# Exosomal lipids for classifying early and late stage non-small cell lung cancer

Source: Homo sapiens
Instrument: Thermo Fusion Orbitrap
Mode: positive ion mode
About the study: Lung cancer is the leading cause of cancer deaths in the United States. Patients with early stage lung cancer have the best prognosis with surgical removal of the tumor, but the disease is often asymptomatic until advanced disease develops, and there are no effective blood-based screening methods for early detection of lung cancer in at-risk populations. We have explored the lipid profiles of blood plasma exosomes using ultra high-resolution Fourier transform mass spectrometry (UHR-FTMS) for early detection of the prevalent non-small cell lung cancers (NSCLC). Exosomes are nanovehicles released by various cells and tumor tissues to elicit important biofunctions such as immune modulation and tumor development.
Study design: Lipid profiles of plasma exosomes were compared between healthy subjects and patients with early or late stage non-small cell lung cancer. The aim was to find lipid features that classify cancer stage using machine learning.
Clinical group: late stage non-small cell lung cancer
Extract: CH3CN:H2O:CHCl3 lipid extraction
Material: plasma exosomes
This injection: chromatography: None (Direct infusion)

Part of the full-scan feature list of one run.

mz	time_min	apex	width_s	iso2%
553.459	4.34	1.1e5	140	-
731.606	4.34	1.0e5	291	-
252.159	4.34	9.4e4	297	-
594.161	4.34	8.2e4	215	-
454.342	4.34	6.6e4	86	-
582.465	4.34	6.0e4	118	-
821.742	4.34	4.9e4	65	-
362.330	4.34	4.7e4	92	-
305.157	4.34	4.7e4	60	-
533.457	4.34	4.5e4	151	-
310.201	4.34	4.4e4	22	-
315.309	4.34	4.3e4	70	-
688.603	4.34	4.2e4	70	-
796.621	4.34	4.2e4	108	-
549.507	4.43	1.8e5	129	-
762.592	4.43	1.1e5	291	-
836.616	4.43	9.1e4	291	-
432.360	4.43	8.3e4	97	-
904.832	4.43	7.9e4	59	-
852.799	4.43	6.7e4	113	-
769.594	4.43	5.3e4	108	-
611.184	4.43	4.4e4	129	-
816.703	4.43	4.3e4	118	-
874.786	4.52	5.7e5	92	-
270.315	4.52	2.3e5	291	-
426.311	4.52	8.6e4	108	-
332.292	4.52	6.4e4	258	-
626.608	4.52	5.7e4	167	-
674.672	4.52	5.4e4	81	-
742.575	4.52	5.4e4	87	-
240.232	4.52	4.4e4	86	-
367.336	4.52	4.4e4	97	-
855.741	4.61	6.6e4	248	-
745.468	4.61	6.5e4	86	-
503.325	4.61	5.6e4	188	-
670.650	4.61	5.2e4	65	-
669.659	4.61	5.1e4	141	-
905.757	4.61	4.9e4	167	-
355.070	4.70	1.5e5	291	-
300.199	4.70	1.0e5	285	-
280.263	4.70	5.5e4	108	-
795.609	4.70	4.6e4	81	-
729.591	4.70	4.4e4	43	-
497.343	4.70	4.3e4	194	-
391.284	4.79	1.2e5	291	-
373.098	4.79	7.5e4	291	-
655.643	4.79	5.3e4	162	-
263.201	4.79	4.8e4	75	-
636.556	4.79	4.4e4	59	-
877.726	4.88	7.2e4	296	-
897.773	4.88	5.0e4	97	-
441.298	4.88	4.6e4	210	-
624.236	4.88	4.6e4	102	-
904.831	4.97	8.2e4	59	-
852.800	4.97	5.7e4	92	-
354.337	4.97	5.6e4	86	-
312.326	4.97	5.1e4	129	-
411.222	4.97	4.8e4	59	-
531.468	4.97	4.5e4	92	-
216.923	4.97	4.3e4	43	-
338.342	5.06	4.5e6	135	-
874.786	5.06	5.2e5	75	-
553.390	5.06	5.8e4	118	-
359.204	5.06	5.7e4	248	-
505.425	5.06	4.7e4	97	-
814.623	5.15	6.2e4	178	-
570.458	5.15	5.8e4	205	-
834.754	5.15	5.6e4	151	-
517.305	5.15	5.4e4	162	-
203.143	5.15	4.4e4	97	-
556.860	5.24	5.3e4	54	-
183.102	5.24	4.5e4	43	-
193.143	5.42	5.9e5	291	-
807.573	5.42	1.7e5	297	-
298.274	5.42	5.0e4	54	-
271.118	5.42	4.3e4	59	-
850.786	5.51	2.6e5	70	-
606.370	5.51	6.6e4	75	-
488.872	5.51	5.0e4	27	-
315.309	5.51	4.8e4	32	-
551.632	5.51	4.6e4	59	-
906.710	5.60	6.4e4	108	-
582.458	5.60	5.6e4	81	-
565.502	5.60	5.2e4	32	-
205.159	5.60	4.2e4	43	-
644.625	5.69	5.1e4	129	-
722.681	5.69	4.8e4	227	-
309.206	5.69	4.5e4	92	-
237.185	5.69	4.3e4	81	-
372.105	5.69	4.2e4	92	-
540.535	5.78	5.0e4	167	-
683.490	5.78	4.4e4	54	-
809.588	5.87	1.7e5	291	-
610.184	5.87	1.1e5	297	-
611.501	5.87	5.6e4	145	-
328.357	5.87	5.0e4	145	-
293.211	5.87	4.6e4	75	-
280.162	5.96	6.6e4	275	-
522.355	5.96	4.8e4	145	-
329.196	5.96	4.7e4	38	-
649.384	5.96	4.6e4	54	-
356.069	5.96	4.1e4	38	-
354.337	6.05	9.2e4	65	-
712.551	6.05	7.8e4	275	-
904.832	6.05	7.5e4	65	-
649.466	6.05	6.0e4	65	-
489.314	6.05	4.3e4	43	-
217.180	6.14	8.0e4	291	-
711.706	6.14	5.2e4	172	-
895.715	6.23	1.0e5	280	-
689.563	6.23	7.4e4	269	-
808.585	6.32	2.7e5	189	-
789.619	6.32	1.0e5	156	-
430.914	6.32	1.0e5	269	-
520.340	6.32	8.4e4	291	-
379.282	6.32	4.7e4	32	-
696.607	6.41	6.3e4	258	-
553.390	6.41	5.3e4	59	-
1022.770	6.41	5.3e4	199	-
692.480	6.41	4.7e4	27	-
210.170	6.50	1.6e5	291	-
194.147	6.50	5.6e4	226	-
922.786	6.50	4.3e4	199	-
233.150	6.50	4.1e4	38	-
902.817	6.59	1.9e5	81	-
372.101	6.59	1.0e5	297	-
768.590	6.59	9.8e4	291	-
898.734	6.59	6.5e4	140	-
236.113	6.59	5.4e4	221	-
611.184	6.59	4.7e4	81	-
540.330	6.59	4.2e4	43	-
445.120	6.68	4.0e5	291	21
850.786	6.68	2.5e5	54	-
235.206	6.68	1.9e5	291	-
391.230	6.68	9.6e4	285	-
460.254	6.68	7.6e4	291	-
904.832	6.68	7.6e4	27	-
239.162	6.68	7.1e4	280	-
538.162	6.68	6.7e4	291	-
893.700	6.68	6.1e4	264	-
462.147	6.77	7.8e5	285	15
687.548	6.77	4.4e5	291	15
463.146	6.77	1.9e5	291	-
711.548	6.77	1.5e5	285	-
377.301	6.77	8.6e4	286	-
429.089	6.77	7.7e4	221	-
217.107	6.77	7.2e4	285	-
896.719	6.77	6.6e4	269	-
1216.750	6.86	5.7e4	108	-
701.410	6.95	3.6e5	285	-
897.731	6.95	9.0e4	188	-
304.248	6.95	9.0e4	285	-
498.901	6.95	7.7e4	264	-
624.236	6.95	6.0e4	81	-
648.577	6.95	5.0e4	38	-
536.165	7.04	3.0e5	297	-
904.832	7.04	7.3e4	54	-
600.447	7.04	5.8e4	183	-
814.623	7.04	5.2e4	22	-
871.758	7.04	4.8e4	70	-
186.149	7.13	4.8e4	48	-
424.282	7.22	6.6e4	269	-
796.622	7.22	5.4e4	43	-
761.588	7.30	5.0e5	199	-
315.309	7.30	4.9e4	75	-
902.817	7.39	2.1e5	27	-
340.348	7.39	1.5e5	291	-
447.347	7.39	1.3e5	285	-
333.283	7.39	1.1e5	285	-
537.165	7.39	9.4e4	297	-
362.926	7.39	8.6e4	232	-
723.508	7.39	8.5e4	286	-
566.889	7.39	7.2e4	248	-
316.256	7.48	1.8e5	291	-
758.222	7.48	1.5e5	297	-
756.554	7.48	1.3e5	285	-
752.607	7.48	1.2e5	297	-
408.308	7.48	9.9e4	297	-
531.408	7.48	9.5e4	291	-
794.606	7.48	9.1e4	297	-
776.599	7.48	8.4e4	151	-
907.772	7.48	5.1e4	108	-
874.786	7.57	6.1e5	92	-
696.577	7.57	9.8e4	291	-
524.371	7.57	8.9e4	280	-
870.755	7.57	7.9e4	285	-
496.304	7.57	7.6e4	118	-
697.658	7.57	7.4e4	280	-
833.586	7.57	7.1e4	54	-
687.626	7.57	7.0e4	264	-
834.754	7.57	6.8e4	124	-
1215.747	7.57	6.3e4	264	-
214.253	7.57	5.1e4	48	-
871.715	7.57	4.9e4	113	-
808.585	7.66	2.9e5	81	-
834.601	7.66	1.5e5	291	-
270.978	7.66	9.9e4	135	-
228.196	7.66	7.0e4	264	-
584.356	7.66	6.6e4	54	-
503.325	7.66	6.0e4	59	-
666.618	7.75	4.4e6	291	10
288.290	7.75	3.9e6	291	-
758.569	7.75	3.6e6	297	8
786.601	7.75	2.2e6	297	12
681.484	7.75	2.0e6	275	-
753.613	7.75	2.0e6	297	9
663.454	7.75	2.0e6	269	-
782.569	7.75	1.5e6	297	10
369.352	7.75	1.5e6	291	-
784.585	7.75	1.2e6	297	9
810.601	7.75	1.1e6	145	12
316.321	7.75	1.0e6	291	-
668.634	7.75	9.6e5	291	10
876.801	7.75	9.6e5	291	18
675.678	7.75	9.3e5	291	10
272.295	7.75	9.3e5	215	-
690.618	7.75	8.4e5	291	12
685.436	7.75	8.0e5	269	10
671.574	7.75	6.9e5	291	-
337.235	7.75	6.3e5	291	-
875.789	7.75	6.0e5	285	-
564.359	7.75	5.8e5	215	-
642.618	7.75	5.8e5	291	-
279.093	7.75	5.6e5	297	-
848.770	7.75	5.3e5	178	-
703.575	7.75	5.0e5	291	-
812.616	7.75	4.9e5	291	-
228.269	7.75	4.6e5	297	-
850.786	7.75	4.6e5	65	17
872.770	7.75	4.6e5	291	-
258.279	7.75	4.6e5	297	-
780.551	7.75	4.3e5	162	-
806.570	7.75	3.6e5	297	-
829.799	7.75	3.4e5	291	-
298.310	7.75	3.4e5	297	-
900.801	7.75	3.4e5	291	-
902.817	7.75	3.2e5	48	-
634.453	7.75	2.8e5	291	-
648.380	7.75	2.7e5	86	-
722.505	7.75	2.6e5	285	-
678.479	7.75	2.6e5	285	-
271.282	7.75	2.5e5	297	-
813.684	7.75	2.5e5	285	-
898.786	7.75	2.5e5	291	-
590.426	7.75	2.3e5	297	-
846.755	7.75	2.3e5	167	-
217.105	7.75	2.3e5	65	-
599.390	7.75	2.2e5	297	-
1194.818	7.75	2.1e5	285	39
268.263	7.75	2.1e5	291	-
521.336	7.75	2.1e5	221	-
300.326	7.75	2.0e5	297	-
215.125	7.75	2.0e5	297	-
546.400	7.75	1.9e5	291	-
640.603	7.75	1.9e5	291	-
202.180	7.75	1.9e5	291	-
775.595	7.75	1.9e5	291	-
804.551	7.75	1.8e5	145	-
261.131	7.75	1.8e5	65	-
702.413	7.75	1.8e5	178	-
787.669	7.75	1.7e5	285	-
664.603	7.75	1.7e5	183	-
766.531	7.75	1.7e5	291	-
502.374	7.75	1.5e5	297	-
822.755	7.75	1.5e5	167	-
668.655	7.75	1.5e5	285	-
732.554	7.75	1.5e5	285	-
879.741	7.75	1.4e5	264	-
896.770	7.75	1.4e5	81	-
710.702	7.75	1.4e5	108	-
906.710	7.75	1.3e5	54	-
881.757	7.75	1.3e5	285	-
738.647	7.75	1.2e5	285	-
815.700	7.75	1.2e5	242	-
820.739	7.75	1.1e5	237	-
647.574	7.75	1.1e5	285	-
411.431	7.75	1.0e5	167	-
811.669	7.75	9.9e4	285	-
1000.788	7.75	9.8e4	32	-
376.319	7.75	9.7e4	43	-
785.653	7.75	9.4e4	291	-
825.774	7.75	9.1e4	285	-
301.141	7.75	9.1e4	286	-
683.674	7.75	8.9e4	156	-
388.342	7.75	8.2e4	285	-
410.472	7.75	8.1e4	285	-
736.433	7.75	7.9e4	70	-
655.643	7.75	7.8e4	38	-
469.329	7.75	7.6e4	275	-
922.786	7.75	7.5e4	38	-
697.690	7.75	7.3e4	291	-
764.574	7.75	7.1e4	48	-
413.266	7.75	6.9e4	280	-
713.422	7.75	6.9e4	275	-
757.557	7.75	6.8e4	264	-
905.757	7.75	5.7e4	65	-
360.324	7.84	1.9e6	297	-
315.253	7.84	9.4e5	297	-
286.274	7.84	9.0e5	297	-
332.279	7.84	5.3e5	297	-
245.267	7.84	4.3e5	221	-
279.159	7.84	3.8e5	297	-
560.328	7.84	3.7e5	145	-
304.285	7.84	2.8e5	221	-
217.084	7.84	2.4e5	183	-
272.186	7.84	1.6e5	291	-
330.300	7.84	1.3e5	291	-
564.447	7.84	1.3e5	81	-
286.310	7.84	1.3e5	285	-
734.570	7.84	1.3e5	291	-
259.190	7.84	1.2e5	291	-
332.316	7.84	1.2e5	242	-
550.629	7.84	1.2e5	291	-
832.583	7.84	1.2e5	59	-
415.211	7.84	1.2e5	291	-
684.203	7.84	1.2e5	291	-
692.634	7.84	1.0e5	248	-
240.152	7.84	9.9e4	215	-
530.403	7.84	9.2e4	285	-
640.624	7.84	8.5e4	162	-
606.370	7.84	7.8e4	75	-
659.595	7.84	6.9e4	280	-
271.274	7.84	6.6e4	210	-
473.279	7.84	6.5e4	75	-
700.484	7.84	6.5e4	54	-
185.117	7.84	6.1e4	280	-
342.212	7.84	5.6e4	140	-
604.354	7.93	3.2e5	113	-
384.223	7.93	9.9e4	81	-
562.343	7.93	9.2e4	113	-
369.384	7.93	8.9e4	113	-
517.305	7.93	8.2e4	75	-
853.726	7.93	7.6e4	280	-
796.739	7.93	6.7e4	285	-
725.721	7.93	6.5e4	156	-
497.343	7.93	5.8e4	59	-
173.450	8.02	2.0e5	32	-
695.574	8.02	1.7e5	291	-
161.096	8.02	1.5e5	188	-
673.589	8.02	1.4e5	291	-
474.291	8.02	1.3e5	81	-
652.411	8.02	1.1e5	102	-
203.143	8.02	9.8e4	48	-
282.191	8.02	9.0e4	291	-
419.316	8.02	8.9e4	297	-
203.107	8.02	8.9e4	124	-
550.217	8.02	8.8e4	188	-
905.836	8.02	7.4e4	285	-
195.138	8.02	7.3e4	32	-
698.681	8.02	7.0e4	264	-
752.749	8.02	6.6e4	291	-
338.342	8.11	5.8e6	162	-
680.480	8.11	4.3e6	280	-
195.102	8.11	3.3e6	183	-
244.263	8.11	2.8e6	215	-
388.254	8.11	1.6e6	264	-
432.280	8.11	1.6e6	242	-
270.279	8.11	1.5e6	297	-
300.202	8.11	1.3e6	291	18
476.307	8.11	1.3e6	118	-
316.212	8.11	1.3e6	297	-
344.228	8.11	1.3e6	291	6
239.149	8.11	1.1e6	291	-
520.333	8.11	8.7e5	118	-
256.175	8.11	7.4e5	297	-
327.201	8.11	5.5e5	291	28
283.175	8.11	4.7e5	291	-
529.399	8.11	3.6e5	297	-
371.228	8.11	3.2e5	140	-
736.543	8.11	3.1e5	81	-
608.385	8.11	2.7e5	221	-
643.622	8.11	2.6e5	291	-
355.368	8.11	2.6e5	291	-
314.305	8.11	2.5e5	291	-
277.180	8.11	2.0e5	86	-
310.310	8.11	1.9e5	291	-
186.222	8.11	1.7e5	291	-
211.133	8.11	1.7e5	43	-
267.195	8.11	1.7e5	43	-
428.249	8.11	1.6e5	118	-
430.244	8.11	1.6e5	297	-
654.640	8.11	1.6e5	291	-
299.162	8.11	1.6e5	242	-
273.298	8.11	1.5e5	194	-
599.444	8.11	1.5e5	92	-
569.454	8.11	1.5e5	75	-
415.254	8.11	1.4e5	81	-
253.180	8.11	1.4e5	43	-
308.134	8.11	1.4e5	285	-
694.496	8.11	1.4e5	81	-
696.686	8.11	1.3e5	81	-
692.406	8.11	1.3e5	113	-
608.473	8.11	1.3e5	70	-
207.102	8.11	1.3e5	54	-
256.300	8.11	1.2e5	291	-
294.206	8.11	1.2e5	291	-
520.421	8.11	1.2e5	75	-
343.211	8.11	1.2e5	27	-
652.500	8.11	1.2e5	86	-
321.315	8.11	1.2e5	291	-
